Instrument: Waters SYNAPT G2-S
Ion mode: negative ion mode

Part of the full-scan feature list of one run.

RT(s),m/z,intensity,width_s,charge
302,195.913,8.4e2,80,-
302,545.199,8.1e2,23,-
302,247.096,7.5e2,28,-
302,211.134,7.3e2,23,-
302,446.173,5.9e2,20,-
302,445.072,5.8e2,35,-
302,279.123,5.7e2,48,-
302,306.137,4.2e2,25,-
302,503.249,1.9e2,33,-
307,263.005,2.4e3,25,-
307,225.113,1.6e3,21,-
307,447.186,1.4e3,16,-
307,401.181,1.4e3,21,-
307,239.129,1.1e3,16,-
307,262.112,8.2e2,45,-
307,257.176,6.7e2,53,-
307,172.991,3.3e2,73,-
307,483.143,3.1e2,28,-
307,444.196,2.6e2,33,-
307,339.867,2.6e2,45,-
310,217.018,2.2e3,13,-
310,263.128,1.6e3,33,-
310,633.250,1.6e3,25,-
310,301.072,9.0e2,25,-
310,346.131,8.5e2,16,-
310,272.096,4.8e2,32,-
310,197.118,4.8e2,25,-
310,188.010,3.6e2,45,-
310,254.927,3.4e2,61,-
315,425.144,1.5e3,15,-
315,403.160,1.5e3,25,-
315,429.136,1.4e3,23,-
315,413.217,1.3e3,35,-
315,547.214,1.0e3,25,-
315,151.923,7.7e2,32,-
315,321.181,5.1e2,35,-
315,186.929,4.3e2,53,-
315,387.237,4.3e2,25,-
315,349.001,4.2e2,15,-
315,397.859,4.0e2,28,-
315,146.938,2.1e2,36,-
315,407.849,2.1e2,36,-
319,429.174,2.3e3,20,-
319,447.220,2.2e3,20,-
319,415.161,9.0e2,16,-
319,101.941,8.9e2,145,-
319,316.947,8.0e2,45,-
319,242.943,7.3e2,52,-
319,289.885,7.2e2,68,-
319,146.961,6.8e2,157,-
319,515.207,5.2e2,20,-
319,384.934,3.4e2,45,-
319,471.221,3.2e2,28,-
322,145.931,2.2e3,93,-
322,219.063,2.0e3,20,-
322,239.903,1.7e3,80,-
322,378.917,4.3e2,56,-
322,471.148,4.3e2,15,-
322,254.917,3.9e2,25,-
327,281.150,1.7e3,20,-
327,285.042,1.7e3,33,-
327,497.238,1.6e3,33,-
327,248.960,1.4e3,56,-
327,235.925,1.4e3,65,-
327,205.086,1.0e3,12,-
327,180.973,9.9e2,20,-
327,341.157,7.8e2,16,-
327,361.185,4.9e2,25,-
327,207.931,4.0e2,40,-
330,477.173,1.4e3,20,-
330,423.073,7.5e2,21,-
330,357.054,6.4e2,32,-
330,243.879,6.1e2,65,-
330,427.122,3.7e2,40,-
330,307.118,2.7e2,36,-
330,194.904,2.1e2,41,-
335,451.121,1.5e3,25,-
335,151.923,6.6e2,52,-
335,397.000,2.4e2,41,-
335,167.918,2.4e2,45,-
339,267.123,1.7e3,17,-
339,383.133,1.7e3,28,1
339,495.147,1.5e3,17,-
339,408.193,1.0e3,20,-
339,431.229,4.2e2,45,-
339,134.061,3.9e2,17,-
343,272.151,1.2e3,24,-
343,289.164,2.9e2,25,-
347,453.137,2.0e3,45,-
347,229.144,1.4e3,20,-
347,499.178,6.4e2,37,-
350,423.126,2.0e3,24,-
350,457.170,1.8e3,41,-
350,477.132,1.4e3,29,-
350,145.062,1.2e3,20,-
350,284.150,9.3e2,29,-
350,495.183,5.8e2,33,-
355,483.182,2.4e3,24,-
355,391.159,2.3e3,37,1
355,343.175,1.9e3,32,-
